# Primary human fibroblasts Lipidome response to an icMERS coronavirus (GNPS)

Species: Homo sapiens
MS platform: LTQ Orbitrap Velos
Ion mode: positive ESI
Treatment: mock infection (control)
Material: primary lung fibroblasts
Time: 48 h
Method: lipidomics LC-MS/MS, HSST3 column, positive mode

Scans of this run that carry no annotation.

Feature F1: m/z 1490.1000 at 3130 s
706.6572:18,707.6863:17,732.6931:84,733.6934:89,734.6838:22,746.6980:13,747.7283:16,756.7160:73,757.6870:100,758.6876:33,770.6836:11,771.7412:14,782.7007:17,783.6851:28.

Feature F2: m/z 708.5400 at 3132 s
124.9998:3,184.0733:100,185.0769:25,186.0775:10.

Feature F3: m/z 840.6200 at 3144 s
95.0856:3,105.0697:2,106.8892:2,109.1006:3,135.1159:2,184.0730:100,197.8738:2,207.0535:3,227.2000:8,246.0883:3,309.2772:7,436.5135:2,655.5564:22,657.3840:22.

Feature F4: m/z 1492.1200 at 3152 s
732.7092:83,733.6940:85,734.6749:20,746.7506:12,747.7402:13,758.7202:81,759.6981:100,760.6945:27,772.6929:11,773.7153:16,916.7535:6,941.7354:5,942.7826:6,1432.2570:8.

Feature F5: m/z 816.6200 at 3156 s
184.0680:8,629.7242:12,630.7342:16,631.7101:100,633.5707:3,718.7280:3,757.6578:17,758.7545:2,798.7794:3,799.8026:3.

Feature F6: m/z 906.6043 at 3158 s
256.1948:6,309.3222:9,341.0430:6,355.1188:9,429.2482:16,637.6644:5,649.6696:12,650.6276:18,651.6455:100,761.7793:8,846.8402:10,870.8293:6,874.7810:11,888.8010:27.

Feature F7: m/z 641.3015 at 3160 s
249.2360:3,267.2451:53,340.0129:22,368.3788:3,622.6710:3,624.2457:100.

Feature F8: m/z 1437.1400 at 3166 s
703.8192:3,704.7767:9,705.7234:60,706.7395:5,719.7523:3,732.6672:100,733.7256:8,734.7567:3,746.7260:10,888.8510:3,915.7430:91,916.7600:9,917.8375:4,1378.4893:2.

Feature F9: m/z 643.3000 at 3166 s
267.2608:29,268.2611:13,269.2897:8,340.0817:3,341.0518:3,342.0060:10,624.5324:6,626.2214:100.

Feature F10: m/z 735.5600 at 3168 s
124.9999:3,184.0733:100,185.0769:33,186.0775:23,187.0809:3.

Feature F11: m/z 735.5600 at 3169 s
184.0417:100,184.9871:34,186.0091:15.

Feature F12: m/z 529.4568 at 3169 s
220.2375:14,221.2113:7,282.2913:7,296.7181:11,370.4165:12,413.4793:30,471.3911:10,473.4897:27,493.6873:12,494.7769:8,510.6642:40,511.6166:100,512.5212:8,521.2832:7.

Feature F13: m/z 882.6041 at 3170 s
184.0312:57,308.0988:22,552.5688:6,625.7728:8,626.7820:16,627.7391:100,628.5331:8,765.8077:17,807.6688:8,810.3663:8,822.8140:10,823.7604:12,864.7328:34,865.8164:7.

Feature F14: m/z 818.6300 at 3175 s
184.0674:56,309.3187:7,563.6162:7,607.8071:10,631.6981:12,632.7316:10,633.6821:50,635.6382:19,677.6521:36,733.6754:10,759.5833:100,760.7257:9,800.8324:29,801.8907:11.

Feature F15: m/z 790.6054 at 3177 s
184.0143:20,227.2208:4,309.3093:6,524.4203:2,603.7512:3,604.6735:6,605.6185:71,610.7316:4,649.6017:71,692.6925:2,732.6438:100,733.7078:2,772.7798:2.

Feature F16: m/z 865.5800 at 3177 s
680.7861:10,732.6422:5,733.7100:36,734.6858:100.

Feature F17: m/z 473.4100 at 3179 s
132.1209:31,135.0067:32,136.0486:7,136.9797:9,201.2165:4,247.1641:13,248.1786:20,249.2414:18,359.4310:20,360.3716:61,361.3266:100,417.3064:33,455.4267:21,456.2031:3.

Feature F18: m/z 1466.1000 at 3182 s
706.7039:5,707.6732:6,732.7026:84,733.6816:100,734.6691:28,746.7205:12,747.6948:15,748.6930:4,758.7261:5,759.6909:7,915.7375:4,916.7393:7,1406.3383:4,1407.2996:3.

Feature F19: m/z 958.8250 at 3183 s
383.3460:14,390.4050:32,605.7078:9,631.6956:15,728.8555:6,732.6443:7,772.6674:100,773.7532:11,788.8528:6,898.8799:8,900.0670:7,926.9135:11,940.8330:22,941.9579:18.

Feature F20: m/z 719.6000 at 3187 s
184.0512:100,185.0188:25,186.1197:11,578.6434:3,663.6139:3,700.7649:5,701.6799:17.

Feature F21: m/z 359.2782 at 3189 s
135.0608:100,149.1664:22,159.1759:18,163.2065:20,171.2162:21,247.2465:68,267.3130:30,299.3082:16,304.2572:16,315.2611:16,317.2553:32,323.3529:19,342.3149:42,349.9625:18.

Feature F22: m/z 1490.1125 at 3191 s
732.6456:94,733.7027:4,746.6600:12,758.6618:100,759.6788:4,772.6749:14,915.8334:6,941.7744:6,1431.2737:6.

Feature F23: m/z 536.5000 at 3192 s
147.0655:2,149.0446:39,167.0551:12,221.0838:9,223.0631:10,239.0943:6,281.0508:58,297.0821:2,299.0613:100,341.0170:8,344.9755:10,359.0278:16,415.0359:57,503.1067:11.

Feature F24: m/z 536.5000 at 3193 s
281.1148:16,503.1893:29,519.0746:100,520.0031:6.

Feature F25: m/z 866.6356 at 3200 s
91.0841:2,122.9257:2,135.0918:4,143.0841:3,172.0363:3,184.0730:53,185.0763:5,233.0680:100,235.0834:7,268.2786:3,367.7884:2,483.3329:5,599.3271:7,684.4016:8.

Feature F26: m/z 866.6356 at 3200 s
232.9801:27,483.4493:16,557.4313:12,599.5155:13,682.0920:27,682.7134:100,684.5234:18,726.7460:30,736.6564:29,782.7488:18,808.6615:12,809.6865:44,835.7002:83,849.7150:23.

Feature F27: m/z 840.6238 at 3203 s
91.0538:5,93.0703:3,95.0855:12,109.1011:5,119.0850:4,121.1011:4,123.1164:4,133.1013:4,184.0730:100,203.1787:4,246.0885:4,341.3045:12,389.3017:6,655.5640:90.

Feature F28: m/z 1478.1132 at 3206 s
718.7740:2,720.0089:6,720.7037:79,732.6182:10,734.6975:13,746.6779:11,758.6787:100,759.6689:5,760.6817:3,772.6808:14,903.7758:6,941.7777:7,942.7660:3,1419.3036:7.

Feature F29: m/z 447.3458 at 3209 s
85.0947:11,99.0797:11,141.1033:54,148.9748:4,289.0688:100,307.1689:29,429.4415:5,431.1336:7.

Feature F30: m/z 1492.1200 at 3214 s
732.6581:82,733.6635:89,734.6709:22,746.7153:12,747.7143:13,758.7115:84,759.6917:100,760.6774:27,772.6936:13,773.6913:16,916.7628:6,942.7495:5,1432.2667:8,1433.2700:5.
